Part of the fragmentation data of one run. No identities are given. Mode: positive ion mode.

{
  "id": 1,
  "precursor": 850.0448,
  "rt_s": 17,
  "peakList": [[245.936, 9], [359.940, 3], [431.950, 3], [543.964, 4], [675.970, 6], [676.970, 4], [807.999, 100], [809.001, 23], [810.008, 3], [850.054, 10]]
}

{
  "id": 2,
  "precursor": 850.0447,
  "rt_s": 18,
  "peakList": [[543.960, 3], [675.968, 10], [693.985, 3], [808.001, 100], [809.002, 19], [810.001, 10], [850.045, 19]]
}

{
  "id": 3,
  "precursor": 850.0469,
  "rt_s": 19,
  "peakList": [[245.942, 7], [299.931, 5], [357.949, 6], [431.944, 7], [563.976, 5], [675.983, 5], [808.000, 100], [809.005, 28], [810.010, 8], [850.052, 17]]
}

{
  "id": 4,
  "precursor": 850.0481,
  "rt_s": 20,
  "peakList": [[212.918, 4], [243.939, 4], [268.925, 4], [319.930, 4], [451.949, 5], [675.988, 9], [808.002, 100], [809.006, 15], [842.812, 4], [850.047, 14]]
}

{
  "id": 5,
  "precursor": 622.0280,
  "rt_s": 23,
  "peakList": [[197.064, 10], [243.945, 16], [263.916, 12], [289.948, 13], [316.955, 11], [371.100, 17], [419.753, 10], [458.762, 12], [477.981, 12], [622.033, 100]]
}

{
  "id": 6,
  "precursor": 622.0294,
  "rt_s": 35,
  "peakList": [[226.864, 8], [246.917, 8], [289.938, 23], [331.949, 10], [477.980, 10], [479.102, 12], [502.970, 9], [529.845, 9], [540.007, 11], [622.028, 100]]
}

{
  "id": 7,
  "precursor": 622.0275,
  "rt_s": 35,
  "peakList": [[273.917, 7], [309.945, 10], [340.886, 10], [358.910, 18], [393.969, 7], [430.756, 9], [540.005, 11], [548.878, 9], [554.811, 10], [622.030, 100]]
}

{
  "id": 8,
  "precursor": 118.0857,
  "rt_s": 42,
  "peakList": [[76.935, 9], [112.953, 9], [115.044, 9], [118.086, 100]]
}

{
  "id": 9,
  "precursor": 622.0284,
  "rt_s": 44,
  "peakList": [[286.990, 10], [334.990, 9], [344.830, 9], [391.286, 12], [403.866, 8], [453.866, 8], [478.962, 10], [500.339, 10], [598.545, 11], [622.030, 100]]
}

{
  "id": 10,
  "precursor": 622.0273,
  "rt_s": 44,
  "peakList": [[83.021, 76], [285.950, 66], [289.942, 74], [311.942, 61], [336.916, 79], [426.976, 58], [437.876, 61], [532.992, 55], [553.293, 100], [587.462, 63]]
}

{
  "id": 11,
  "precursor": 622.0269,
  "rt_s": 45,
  "peakList": [[206.969, 10], [239.115, 12], [306.901, 9], [349.967, 12], [358.893, 11], [455.334, 9], [460.775, 14], [536.827, 11], [540.012, 10], [622.025, 100]]
}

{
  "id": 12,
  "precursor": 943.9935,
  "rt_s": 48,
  "peakList": [[302.972, 11], [563.908, 10], [576.696, 7], [636.690, 8], [741.685, 10], [762.864, 7], [774.300, 8], [834.745, 7], [901.982, 8], [944.001, 100]]
}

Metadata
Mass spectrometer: maXis 4G
Run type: blank
Dataset: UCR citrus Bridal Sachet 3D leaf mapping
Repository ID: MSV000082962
